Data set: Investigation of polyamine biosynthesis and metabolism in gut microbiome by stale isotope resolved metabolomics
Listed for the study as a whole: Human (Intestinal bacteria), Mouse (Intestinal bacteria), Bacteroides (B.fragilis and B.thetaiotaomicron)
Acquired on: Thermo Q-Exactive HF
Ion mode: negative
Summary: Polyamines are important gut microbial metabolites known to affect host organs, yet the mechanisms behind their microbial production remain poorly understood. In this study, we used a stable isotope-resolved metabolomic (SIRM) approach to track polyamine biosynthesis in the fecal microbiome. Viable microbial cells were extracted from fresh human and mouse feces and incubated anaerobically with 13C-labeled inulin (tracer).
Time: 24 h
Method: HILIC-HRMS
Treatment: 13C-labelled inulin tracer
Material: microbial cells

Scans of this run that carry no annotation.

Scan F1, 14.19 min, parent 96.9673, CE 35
78.957 (int. 100)
96.967 (int. 20)

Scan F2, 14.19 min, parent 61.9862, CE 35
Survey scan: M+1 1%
60.991 (int. 100)
61.986 (int. 39)

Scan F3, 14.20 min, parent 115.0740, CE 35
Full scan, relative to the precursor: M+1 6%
59.012 (int. 1)
71.012 (int. 16)
83.012 (int. 25)
84.014 (int. 1)
87.075 (int. 1)
99.924 (int. 1)
115.074 (int. 100)

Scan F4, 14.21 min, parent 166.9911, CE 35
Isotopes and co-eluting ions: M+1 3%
68.994 (int. 100)
166.991 (int. 6)

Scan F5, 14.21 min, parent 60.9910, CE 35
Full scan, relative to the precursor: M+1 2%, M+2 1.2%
60.991 (int. 100)

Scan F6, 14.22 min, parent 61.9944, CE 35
60.991 (int. 100)
61.986 (int. 50)

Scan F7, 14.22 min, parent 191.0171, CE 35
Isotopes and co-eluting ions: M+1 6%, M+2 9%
73.027 (int. 13)
75.043 (int. 8)
85.027 (int. 29)
87.006 (int. 42)
111.006 (int. 100)
112.010 (int. 7)
120.043 (int. 8)
121.027 (int. 7)
129.017 (int. 7)
191.017 (int. 16)

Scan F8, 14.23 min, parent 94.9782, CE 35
76.968 (int. 50)
77.967 (int. 2)
94.978 (int. 100)

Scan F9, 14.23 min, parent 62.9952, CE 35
61.986 (int. 100)
62.995 (int. 9)

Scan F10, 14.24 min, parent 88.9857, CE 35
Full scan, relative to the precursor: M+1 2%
59.012 (int. 3)
60.991 (int. 100)
71.011 (int. 3)
73.009 (int. 5)
88.986 (int. 67)

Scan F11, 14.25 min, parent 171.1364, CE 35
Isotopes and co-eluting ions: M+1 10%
88.968 (int. 2)
96.957 (int. 1)
99.924 (int. 2)
127.074 (int. 10)
171.137 (int. 100)

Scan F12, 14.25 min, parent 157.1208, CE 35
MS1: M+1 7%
78.957 (int. 1)
90.969 (int. 8)
97.063 (int. 1)
113.058 (int. 1)
157.121 (int. 100)

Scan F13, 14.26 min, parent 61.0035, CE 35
60.991 (int. 100)

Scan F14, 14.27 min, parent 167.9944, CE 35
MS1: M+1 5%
68.994 (int. 100)
69.997 (int. 3)

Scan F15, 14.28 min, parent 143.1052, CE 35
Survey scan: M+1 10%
61.998 (int. 1)
78.998 (int. 1)
80.913 (int. 1)
83.012 (int. 1)
99.923 (int. 4)
114.845 (int. 1)
143.105 (int. 100)

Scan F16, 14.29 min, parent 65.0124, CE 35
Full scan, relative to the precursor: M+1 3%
63.990 (int. 1)
64.004 (int. 1)
65.012 (int. 100)

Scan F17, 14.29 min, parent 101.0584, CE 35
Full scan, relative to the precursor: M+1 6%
56.994 (int. 8)
57.033 (int. 1)
60.991 (int. 3)
61.986 (int. 1)
101.058 (int. 100)

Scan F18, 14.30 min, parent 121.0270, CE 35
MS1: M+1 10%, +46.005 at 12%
93.032 (int. 100)
94.036 (int. 6)
121.027 (int. 41)

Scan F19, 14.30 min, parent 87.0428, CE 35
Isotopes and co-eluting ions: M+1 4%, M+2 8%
81.968 (int. 1)
87.043 (int. 100)

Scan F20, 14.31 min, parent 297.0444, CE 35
92.999 (int. 4)
149.007 (int. 96)
150.007 (int. 7)
223.026 (int. 5)
264.982 (int. 57)
265.982 (int. 12)
281.013 (int. 30)
282.015 (int. 6)
282.992 (int. 8)
297.045 (int. 100)

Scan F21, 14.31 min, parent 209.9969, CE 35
68.994 (int. 73)
80.963 (int. 31)
104.993 (int. 65)
112.935 (int. 22)
121.027 (int. 37)
122.022 (int. 26)
138.985 (int. 61)
166.052 (int. 100)
166.992 (int. 62)
170.985 (int. 28)

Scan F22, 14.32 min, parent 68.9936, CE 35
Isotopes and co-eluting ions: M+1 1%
68.994 (int. 100)

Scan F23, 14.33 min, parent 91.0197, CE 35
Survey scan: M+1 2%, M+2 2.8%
59.965 (int. 5)
74.989 (int. 100)
75.960 (int. 5)
75.988 (int. 4)
91.020 (int. 25)

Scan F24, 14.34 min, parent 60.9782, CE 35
60.991 (int. 100)

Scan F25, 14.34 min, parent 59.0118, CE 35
59.012 (int. 100)

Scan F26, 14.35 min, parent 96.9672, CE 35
78.957 (int. 100)
96.967 (int. 20)

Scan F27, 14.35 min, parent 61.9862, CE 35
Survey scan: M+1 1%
60.991 (int. 100)
61.986 (int. 53)

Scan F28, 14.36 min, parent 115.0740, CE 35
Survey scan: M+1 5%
59.012 (int. 1)
69.908 (int. 1)
71.012 (int. 13)
72.014 (int. 1)
83.012 (int. 25)
84.015 (int. 1)
115.074 (int. 100)

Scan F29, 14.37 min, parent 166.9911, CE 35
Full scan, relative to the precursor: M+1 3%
68.994 (int. 100)
166.991 (int. 5)

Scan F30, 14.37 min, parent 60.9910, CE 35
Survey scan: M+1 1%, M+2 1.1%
60.991 (int. 100)

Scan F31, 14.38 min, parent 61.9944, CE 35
60.991 (int. 100)
61.986 (int. 47)

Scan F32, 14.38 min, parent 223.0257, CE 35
74.988 (int. 3)
92.999 (int. 6)
149.007 (int. 4)
206.995 (int. 3)
223.026 (int. 100)

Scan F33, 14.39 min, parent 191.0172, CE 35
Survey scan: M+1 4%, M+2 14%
73.027 (int. 15)
75.043 (int. 7)
85.027 (int. 32)
87.006 (int. 44)
111.006 (int. 100)
112.010 (int. 8)
120.043 (int. 10)
121.027 (int. 7)
129.017 (int. 9)
191.017 (int. 13)

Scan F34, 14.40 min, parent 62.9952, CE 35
61.986 (int. 100)
62.995 (int. 8)

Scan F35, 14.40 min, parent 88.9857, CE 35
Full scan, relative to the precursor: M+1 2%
60.991 (int. 100)
73.009 (int. 4)
76.924 (int. 2)
88.986 (int. 64)

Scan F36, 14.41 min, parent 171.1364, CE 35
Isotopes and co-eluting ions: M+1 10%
96.957 (int. 1)
99.923 (int. 1)
127.074 (int. 9)
171.137 (int. 100)

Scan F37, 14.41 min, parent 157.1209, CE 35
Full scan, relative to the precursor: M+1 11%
78.957 (int. 1)
90.969 (int. 9)
97.064 (int. 1)
113.058 (int. 1)
157.121 (int. 100)

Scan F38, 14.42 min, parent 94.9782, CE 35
76.968 (int. 54)
77.967 (int. 2)
94.978 (int. 100)

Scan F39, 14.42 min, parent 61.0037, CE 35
60.991 (int. 100)

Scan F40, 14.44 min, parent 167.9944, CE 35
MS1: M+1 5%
68.994 (int. 100)
69.997 (int. 3)

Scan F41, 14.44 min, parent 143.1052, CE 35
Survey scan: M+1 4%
59.012 (int. 1)
78.998 (int. 3)
83.012 (int. 1)
88.948 (int. 1)
99.043 (int. 3)
99.079 (int. 1)
99.923 (int. 6)
102.997 (int. 1)
141.126 (int. 1)
143.105 (int. 100)

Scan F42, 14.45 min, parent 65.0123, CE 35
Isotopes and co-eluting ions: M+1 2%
63.991 (int. 1)
64.005 (int. 1)
65.012 (int. 100)

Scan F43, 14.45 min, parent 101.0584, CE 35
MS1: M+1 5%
56.994 (int. 8)
60.991 (int. 3)
61.986 (int. 2)
101.058 (int. 100)

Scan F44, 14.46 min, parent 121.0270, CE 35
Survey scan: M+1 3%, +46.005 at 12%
93.032 (int. 100)
94.036 (int. 7)
121.027 (int. 42)

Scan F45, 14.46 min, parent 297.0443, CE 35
74.988 (int. 4)
149.007 (int. 99)
150.007 (int. 6)
223.025 (int. 5)
264.982 (int. 56)
265.983 (int. 8)
281.013 (int. 27)
282.014 (int. 5)
282.992 (int. 9)
297.044 (int. 100)

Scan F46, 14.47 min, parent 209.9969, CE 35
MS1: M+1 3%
68.993 (int. 100)
80.963 (int. 87)
104.993 (int. 22)
112.935 (int. 16)
121.027 (int. 66)
138.985 (int. 64)
142.990 (int. 19)
166.052 (int. 67)
166.991 (int. 31)
170.985 (int. 26)

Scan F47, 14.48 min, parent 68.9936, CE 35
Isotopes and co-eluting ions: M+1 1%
68.994 (int. 100)

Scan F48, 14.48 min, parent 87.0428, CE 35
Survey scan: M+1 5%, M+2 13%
52.343 (int. 1)
52.411 (int. 1)
54.175 (int. 1)
61.484 (int. 1)
64.201 (int. 2)
69.403 (int. 1)
74.460 (int. 1)
76.060 (int. 1)
77.710 (int. 1)
87.043 (int. 100)

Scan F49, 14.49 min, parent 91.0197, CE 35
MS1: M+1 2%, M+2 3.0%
59.965 (int. 5)
74.989 (int. 100)
75.960 (int. 5)
75.988 (int. 4)
91.020 (int. 27)

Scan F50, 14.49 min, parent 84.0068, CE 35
51.906 (int. 83)
55.969 (int. 90)
72.630 (int. 100)

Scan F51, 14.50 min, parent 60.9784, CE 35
60.991 (int. 100)

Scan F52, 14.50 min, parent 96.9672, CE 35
78.957 (int. 100)
96.967 (int. 19)

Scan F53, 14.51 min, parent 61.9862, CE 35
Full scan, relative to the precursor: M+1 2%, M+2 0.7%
60.991 (int. 100)
61.986 (int. 60)

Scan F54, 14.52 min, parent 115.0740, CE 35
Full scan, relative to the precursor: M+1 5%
59.012 (int. 1)
71.012 (int. 13)
83.012 (int. 25)
86.983 (int. 1)
115.074 (int. 100)

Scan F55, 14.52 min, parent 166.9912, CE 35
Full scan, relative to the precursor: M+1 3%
68.994 (int. 100)
166.991 (int. 6)

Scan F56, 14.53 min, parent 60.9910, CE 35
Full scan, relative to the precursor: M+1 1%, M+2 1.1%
60.991 (int. 100)

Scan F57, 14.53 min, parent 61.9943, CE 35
60.991 (int. 100)
61.986 (int. 56)

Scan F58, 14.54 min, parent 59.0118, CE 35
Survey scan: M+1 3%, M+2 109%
57.974 (int. 1)
59.012 (int. 100)

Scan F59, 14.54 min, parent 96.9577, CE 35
78.957 (int. 100)
96.958 (int. 28)

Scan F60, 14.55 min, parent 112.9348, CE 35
57.033 (int. 2)
68.994 (int. 100)
71.048 (int. 4)
79.955 (int. 9)
112.935 (int. 91)
